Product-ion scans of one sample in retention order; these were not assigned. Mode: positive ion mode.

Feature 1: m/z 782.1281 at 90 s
strong (>30%): 144.080
medium (5-30%): 145.080 161.106 622.025 623.040

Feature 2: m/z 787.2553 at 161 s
strong (>30%): 657.228 787.250
medium (5-30%): 577.264 578.281 639.217 658.226
weak (<5%): 640.225 659.233

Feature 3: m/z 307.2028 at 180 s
strong (>30%): 305.091
medium (5-30%): 259.085 263.070 277.099

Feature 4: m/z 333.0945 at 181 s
strong (>30%): 241.085 287.082
medium (5-30%): 171.081 195.080 213.090 223.075 224.085 226.063 242.088 259.088 269.083 288.083 289.095 290.098
weak (<5%): 137.022 205.060 240.077 243.091

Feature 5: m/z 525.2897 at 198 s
strong (>30%): 317.128 319.143 525.285
medium (5-30%): 123.044 149.062 166.088 255.129 265.142 279.119 281.051 281.109 281.138 283.121 283.149 285.132 299.113 301.129 335.132 337.088 341.074 355.096 377.137 491.274 505.241 507.261 508.285 509.273 523.258

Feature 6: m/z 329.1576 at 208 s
strong (>30%): 247.076 265.086
medium (5-30%): 107.049 123.044 145.065 219.081 237.091 238.093 248.080 249.089 266.086 275.071 293.082
weak (<5%): 209.096 221.100

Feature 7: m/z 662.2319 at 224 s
strong (>30%): 295.097
medium (5-30%): 267.102 296.100 313.107

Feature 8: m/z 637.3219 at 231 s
strong (>30%): 343.166 344.174 637.323
medium (5-30%): 345.176 469.259 470.262 512.243

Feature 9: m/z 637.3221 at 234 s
strong (>30%): 287.140 305.150 344.173 637.322
medium (5-30%): 245.128 257.126 288.143 303.134 306.152 321.146 333.063 343.166 345.178 346.180 469.253 470.265 512.245 514.259
weak (<5%): 140.070 166.087 242.117 261.125 327.136 450.194 468.213 471.258 513.246 573.280

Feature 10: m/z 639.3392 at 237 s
strong (>30%): 287.140 288.143 305.149 306.153 333.066 345.182 470.269 514.255 639.340
medium (5-30%): 126.092 140.072 148.076 244.120 245.129 246.132 257.129 258.130 289.147 303.131 304.136 307.153 327.136 346.183 433.197 471.269 515.260 574.276 637.289

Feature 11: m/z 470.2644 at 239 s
strong (>30%): 345.182 470.265
medium (5-30%): 126.092 166.088 180.102 285.160 344.175 346.185
weak (<5%): 123.043

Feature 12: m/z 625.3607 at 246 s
strong (>30%): 622.029
medium (5-30%): 468.250 477.990 540.006 593.332 623.031
weak (<5%): 344.173 558.017

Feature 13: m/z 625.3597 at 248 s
strong (>30%): 622.029
medium (5-30%): 468.250 477.991 540.007 593.334 623.033
weak (<5%): 344.174 558.016

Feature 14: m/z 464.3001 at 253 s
strong (>30%): 464.303
medium (5-30%): 126.090 150.092 243.114 244.124 273.038 302.044 407.083 449.083
weak (<5%): 109.104 125.099 137.088 162.052 167.072 180.067 238.090 258.140 274.049 287.146 292.191 297.123 407.171

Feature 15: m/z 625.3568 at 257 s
strong (>30%): 622.029
medium (5-30%): 477.991 540.006 623.031

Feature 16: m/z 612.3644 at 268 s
strong (>30%): 487.280 488.284 612.360
medium (5-30%): 180.103 237.113 295.157 484.280 486.277 609.362
weak (<5%): 161.010 267.121 319.165 339.097 382.136 457.188 489.296 609.319

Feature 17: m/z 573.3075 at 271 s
strong (>30%): 255.186 555.296 573.307
medium (5-30%): 150.062 180.100 211.126 223.090 225.140 239.160 240.160 241.170 243.185 251.125 254.175 256.191 267.153 268.156 269.130 269.156 287.135 305.150 313.114 314.119 389.250 494.400 512.402 542.273 556.300

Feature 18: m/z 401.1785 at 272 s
strong (>30%): 289.098
medium (5-30%): 123.042 290.099

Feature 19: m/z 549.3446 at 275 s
strong (>30%): 299.177 300.183 426.274
medium (5-30%): 301.187 424.259 425.267 549.345
weak (<5%): 302.194

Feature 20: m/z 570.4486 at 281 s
strong (>30%): 570.448
medium (5-30%): 142.124 227.211 244.241 245.243 255.185 265.136 286.245 314.244 432.188 433.195 434.220 446.208 465.374 492.418 552.439 553.435 554.442 555.258
weak (<5%): 123.079 181.087 209.076 307.162 337.159 341.161 359.161 389.209 568.320

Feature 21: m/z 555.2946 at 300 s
strong (>30%): 255.186 387.231 388.238 432.192 553.281
medium (5-30%): 121.064 137.059 181.081 237.112 239.125 243.184 253.076 256.190 265.144 267.144 295.114 313.113 325.159 358.191 359.231 386.223 389.239 420.220 433.186 509.214 509.287 523.236 555.296

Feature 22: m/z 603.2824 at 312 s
strong (>30%): 603.283
medium (5-30%): 175.029 436.227 502.254 512.245 575.292 587.285 601.275
weak (<5%): 123.081 149.058 165.051 197.078 211.096 273.127 299.064 301.119 329.146 339.143 373.181 466.191 513.243 559.298 569.268

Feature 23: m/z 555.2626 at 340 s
strong (>30%): 555.260
medium (5-30%): 123.042 158.080 176.092 237.107 243.113 285.242 537.250 538.252
weak (<5%): 109.101 123.077 179.065 193.085 293.135 295.157 309.132 309.167 374.187 386.182 388.205 418.173 433.197 483.240 486.257 492.245 493.262 495.240 539.259

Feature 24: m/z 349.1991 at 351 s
strong (>30%): 349.199
medium (5-30%): 121.103 135.082 235.087 291.116 293.139

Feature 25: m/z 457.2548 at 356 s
strong (>30%): 285.243
medium (5-30%): 95.086 98.983 109.100 123.041 137.060 149.130 155.010 175.148 177.164 187.148 189.163 201.163 209.078 233.155 286.245 299.188 317.201 377.168 395.181 413.189
weak (<5%): 113.062 173.022 181.084 203.183 211.203 267.115 455.236

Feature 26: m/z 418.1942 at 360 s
strong (>30%): 299.190 317.201 377.167 395.178
medium (5-30%): 95.085 119.084 134.940 152.955 162.111 170.967 188.976 208.128 277.184 281.181 295.196 300.190 313.205 314.208 318.205 331.216 332.219 359.158 378.167 396.183 413.186 414.193

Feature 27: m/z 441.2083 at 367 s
strong (>30%): 155.011
medium (5-30%): 98.984 123.043 157.017 179.105 193.080 197.080 223.097 237.106 251.125 255.122 295.151 351.181 352.255 383.182 439.277
weak (<5%): 123.080 131.002 139.001 153.054 156.020 237.149

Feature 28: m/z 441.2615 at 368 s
strong (>30%): 155.011
medium (5-30%): 98.985 121.064 123.042 173.022 193.080 237.111 383.186 439.284
weak (<5%): 177.090 191.073 197.078 267.116

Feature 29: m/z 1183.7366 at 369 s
strong (>30%): 1183.737
weak (<5%): 181.084 340.192 454.329 542.310 601.360 602.321 932.550

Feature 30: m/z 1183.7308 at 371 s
strong (>30%): 1183.735
medium (5-30%): 340.190 542.313 730.421
weak (<5%): 656.383

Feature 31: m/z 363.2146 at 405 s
strong (>30%): 363.212
medium (5-30%): 107.084 139.007 149.022 189.057

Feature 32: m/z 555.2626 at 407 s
strong (>30%): 553.282 555.260
medium (5-30%): 464.222 465.228 523.274 537.254
weak (<5%): 123.043 181.085 197.080 237.112 295.154 309.171 426.234 437.228 457.337 466.231 496.276 509.251 525.289 527.269 535.274 538.254

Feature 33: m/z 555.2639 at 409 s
strong (>30%): 553.281 555.260
medium (5-30%): 465.229 509.257 523.265 525.284
weak (<5%): 552.262

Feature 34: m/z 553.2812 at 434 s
strong (>30%): 553.280
medium (5-30%): 181.084 209.079 381.192 523.248 523.289 551.273
weak (<5%): 99.043 123.042 225.006 295.150 478.240 487.310

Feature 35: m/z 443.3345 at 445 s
strong (>30%): 443.335
medium (5-30%): 123.042 197.076 237.109
weak (<5%): 105.070 121.104 123.080 137.055 157.010 179.067 179.107 181.083 193.082 193.121 217.033 239.091 251.122 255.118 267.117

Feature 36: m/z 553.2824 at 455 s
strong (>30%): 551.265 553.282
medium (5-30%): 123.041 195.100 197.079 295.151 478.235 525.287 535.276 550.253
weak (<5%): 182.085 207.104 211.071 223.090 235.128 237.106 251.127 253.143 271.158 291.118 305.142 365.196 536.259 550.631 551.337

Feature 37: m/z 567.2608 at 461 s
strong (>30%): 524.240 567.259
medium (5-30%): 123.040 137.058 179.068 179.103 211.098 221.114 237.107 325.154 509.216 510.229 511.230 523.275 525.247 526.247 538.276 539.266 540.270 565.256
weak (<5%): 122.106 237.140 295.154 481.222 495.280 525.299 541.283 565.348

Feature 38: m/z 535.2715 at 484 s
strong (>30%): 535.272
medium (5-30%): 507.271
weak (<5%): 123.041 132.986 137.057 181.084 193.084 195.101 211.093 237.112 249.183 251.125 255.120 263.124 282.277 295.155 305.135 433.245 461.227 462.242 463.282 476.260 477.268 520.244

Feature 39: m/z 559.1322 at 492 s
strong (>30%): 559.131
medium (5-30%): 123.040 137.056 138.065 181.083 193.088 195.098 207.097 211.093 223.095 237.111 253.137 267.122 295.151 301.213 311.148 313.161 357.074 556.279
weak (<5%): 183.062 223.068 271.114 312.146

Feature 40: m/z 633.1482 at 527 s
strong (>30%): 633.150
medium (5-30%): 123.043 137.059 181.084 197.078 237.106 255.123 311.146 329.152
weak (<5%): 195.097 211.096 223.063 223.091 251.131 253.110 271.118 271.148 313.163 325.165 327.136 327.174 341.162 353.175 357.072 361.180 369.190 630.361 631.335

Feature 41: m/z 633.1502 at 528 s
strong (>30%): 633.151
medium (5-30%): 123.042 123.081 137.056 175.032 179.069 179.111 181.084 183.063 191.070 195.099 197.078 205.085 211.093 237.108 251.126 253.138 255.123 293.171 307.157 309.165 311.144 313.158 321.159 329.161 455.217 631.360

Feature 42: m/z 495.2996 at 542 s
strong (>30%): 495.300
medium (5-30%): 121.062 123.042 163.071 165.059 179.069 179.104 184.891 191.072 193.086 219.099 223.091 235.131 237.111 249.110 251.125 253.103 253.138 255.122 267.119 281.130 291.156 293.133 295.152 325.167 435.219 493.207 493.241

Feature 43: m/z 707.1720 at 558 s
strong (>30%): 707.169
medium (5-30%): 123.040 211.094 235.133 295.155 311.144 313.160 323.150 355.073 381.189
weak (<5%): 137.056 181.084 193.084 195.101 197.078 209.081 216.925 225.113 255.115 329.153 381.159 385.190 387.198 388.216 401.212 403.191 705.366 705.413

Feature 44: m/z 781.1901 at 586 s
strong (>30%): 781.188
medium (5-30%): 123.041 137.057 153.049 163.074 177.089 181.084 183.063 195.098 197.079 209.077 255.119 269.141 279.124 285.131 295.154 307.154 311.153 323.151 329.155 371.109 381.191 385.183 409.221 439.232 443.221
weak (<5%): 303.090 473.251

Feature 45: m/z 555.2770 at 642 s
strong (>30%): 123.042 137.059 181.083 195.100 197.078 209.078 223.095 237.110 255.119 309.167 311.147 555.278
medium (5-30%): 158.964 163.072 177.089 179.068 221.114 226.953 235.128 239.125 251.123 253.104 267.122 293.174 295.153 369.186 553.267 553.298

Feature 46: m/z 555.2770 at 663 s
strong (>30%): 123.041 137.058 158.965 177.089 181.085 195.098 197.079 235.129 237.110 255.118 295.150 311.146 555.278
medium (5-30%): 121.062 163.072 165.051 179.067 193.083 223.093 226.953 239.127 249.110 251.125 277.141 309.169 351.180 365.194 553.293

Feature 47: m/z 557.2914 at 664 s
strong (>30%): 123.042 179.068 181.083 195.100 197.077 209.078 226.951 237.109 251.125 255.119 295.151 311.145 313.164 555.280 557.288
medium (5-30%): 137.057 158.963 193.083 211.091 216.924 221.116 223.096 235.129 239.090 239.127 253.141 293.138 309.168

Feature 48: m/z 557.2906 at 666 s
strong (>30%): 123.042 137.056 181.085 195.099 197.080 209.079 216.922 221.114 226.953 235.132 237.110 253.140 255.119 295.151 311.146 557.292
medium (5-30%): 90.978 138.064 158.965 179.068 238.111 239.124 267.120 309.171 313.163 329.156 351.182 555.312

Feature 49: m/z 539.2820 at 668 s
strong (>30%): 123.042 282.280
medium (5-30%): 177.087 179.070 179.104 181.082 183.063 193.084 195.099 197.078 209.079 221.115 223.095 235.130 237.110 255.120 267.122 281.297 283.283 295.150 299.306 309.169 349.167 353.191 409.220 537.261 537.292 539.277

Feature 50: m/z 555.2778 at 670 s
strong (>30%): 123.041 137.056 158.964 181.084 193.083 195.099 197.079 221.116 223.095 237.108 255.120 267.118 295.149 311.149 555.284
medium (5-30%): 183.063 209.079 216.923 226.951 239.126 249.109 253.101 253.143 293.136 309.165 365.197 553.262 553.295

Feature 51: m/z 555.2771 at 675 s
strong (>30%): 123.041 137.059 177.087 179.069 179.104 181.084 193.083 195.099 197.079 209.081 223.093 235.130 237.108 239.126 251.124 295.151
medium (5-30%): 90.978 121.064 221.113 226.949 253.141 255.120 267.118 307.147 309.167 311.148 369.192 553.294

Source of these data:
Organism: Ceratotherium simum simum
Acquired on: maXis
Study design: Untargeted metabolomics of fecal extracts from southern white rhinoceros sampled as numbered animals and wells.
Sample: method: C18 RP-UHPLC, positive mode, Bruker maXis Impact; material: feces; extract: methanol
Data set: SD Zoo - TheWilds - Maxis
Accession: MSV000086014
